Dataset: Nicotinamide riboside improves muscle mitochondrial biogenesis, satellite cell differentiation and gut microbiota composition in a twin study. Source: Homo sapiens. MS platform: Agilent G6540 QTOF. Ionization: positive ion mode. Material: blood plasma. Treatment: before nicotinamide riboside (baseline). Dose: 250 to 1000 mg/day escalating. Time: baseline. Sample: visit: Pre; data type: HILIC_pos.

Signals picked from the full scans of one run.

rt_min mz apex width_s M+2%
8.40 378.980 1.1e3 3 -
8.40 503.957 6.5e2 3 -
8.40 346.009 4.5e2 6 -
8.40 257.224 4.3e2 4 -
8.41 139.122 1.0e3 11 -
8.41 193.143 6.7e2 4 -
8.41 476.955 6.1e2 4 -
8.41 311.315 5.4e2 9 -
8.41 385.349 4.6e2 6 -
8.42 584.472 5.2e2 30 -
8.44 111.055 6.1e2 11 -
8.45 218.982 9.6e2 13 -
8.45 177.957 6.8e2 16 -
8.45 137.071 5.2e2 18 -
8.45 124.040 4.2e2 6 -
8.46 279.163 4.2e2 4 -
8.46 239.080 4.0e2 9 -
8.47 336.323 6.7e2 13 -
8.47 261.958 4.5e2 7 -
8.47 213.197 4.3e2 7 -
8.47 322.285 3.9e2 10 -
8.48 600.468 4.5e2 7 -
8.48 273.251 3.8e2 7 -
8.49 408.367 8.1e2 34 -
8.50 225.131 6.0e2 20 -
8.50 307.916 5.4e2 5 -
8.51 394.163 1.0e3 7 -
8.51 227.174 7.7e2 4 -
8.51 145.076 6.6e2 12 -
8.51 229.198 5.4e2 11 -
8.51 272.231 4.4e2 9 -
8.52 145.985 5.4e2 12 -
8.53 218.984 9.7e2 17 -
8.53 435.321 9.4e2 45 -
8.53 664.457 7.6e2 24 -
8.53 428.335 6.2e2 17 -
8.53 395.359 4.4e2 4 -
8.54 437.344 6.2e2 14 -
8.54 413.267 5.3e2 32 -
8.54 340.349 3.8e2 7 -
8.55 157.170 4.0e2 4 -
8.56 243.288 4.6e2 6 -
8.56 242.221 4.3e2 6 -
8.57 136.930 5.3e2 9 -
8.57 142.097 4.8e2 20 -
8.57 483.408 4.6e2 20 -
8.58 276.196 7.4e2 27 -
8.58 166.122 4.2e2 13 -
8.59 437.349 6.9e2 4 -
8.59 199.132 6.5e2 26 -
8.59 439.379 5.7e2 4 -
8.59 369.385 4.1e2 10 -
8.61 122.054 1.1e3 61 -
8.61 237.232 6.5e2 40 -
8.61 112.039 6.0e2 18 -
8.61 203.064 5.0e2 13 -
8.62 570.458 7.8e2 50 -
8.62 527.433 4.0e2 7 -
8.64 284.293 9.8e2 6 -
8.64 195.185 6.9e2 9 -
8.64 708.507 6.1e2 15 -
8.66 366.372 3.8e2 4 -
8.67 308.293 5.8e2 10 -
8.67 340.355 4.2e2 4 -
8.68 226.180 6.4e2 25 -
8.68 271.916 5.1e2 7 -
8.69 239.151 5.3e2 11 -
8.70 235.000 1.1e3 43 -
8.70 393.289 5.0e2 17 -
8.70 439.384 4.8e2 11 -
8.71 614.485 6.0e2 6 -
8.72 193.143 7.7e2 11 -
8.72 212.143 4.9e2 7 -
8.73 114.055 5.1e2 4 -
8.73 111.091 4.6e2 3 -
8.74 137.071 5.0e2 9 -
8.74 384.404 4.8e2 7 -
8.74 273.253 3.8e2 5 -
8.75 152.946 5.6e2 9 -
8.76 218.982 7.4e2 16 -
8.76 243.288 4.6e2 6 -
8.77 182.986 1.1e3 8 -
8.77 157.133 5.7e2 2 -
8.78 284.296 6.9e2 13 -
8.78 279.159 6.6e2 18 -
8.80 675.675 4.5e2 26 -
8.80 325.201 4.3e2 15 -
8.82 600.466 4.2e2 20 -
8.84 384.402 5.3e2 9 -
8.84 157.170 4.8e2 17 -
8.84 527.435 4.8e2 12 -
8.84 272.234 4.0e2 5 -
8.85 312.362 6.5e2 15 -
8.85 225.129 6.0e2 4 -
8.86 151.094 1.7e3 7 -
8.86 225.132 7.2e2 10 -
8.86 496.421 6.5e2 32 -
8.86 152.949 4.3e2 4 -
8.87 408.365 5.2e2 5 -
8.88 177.957 7.5e2 20 -
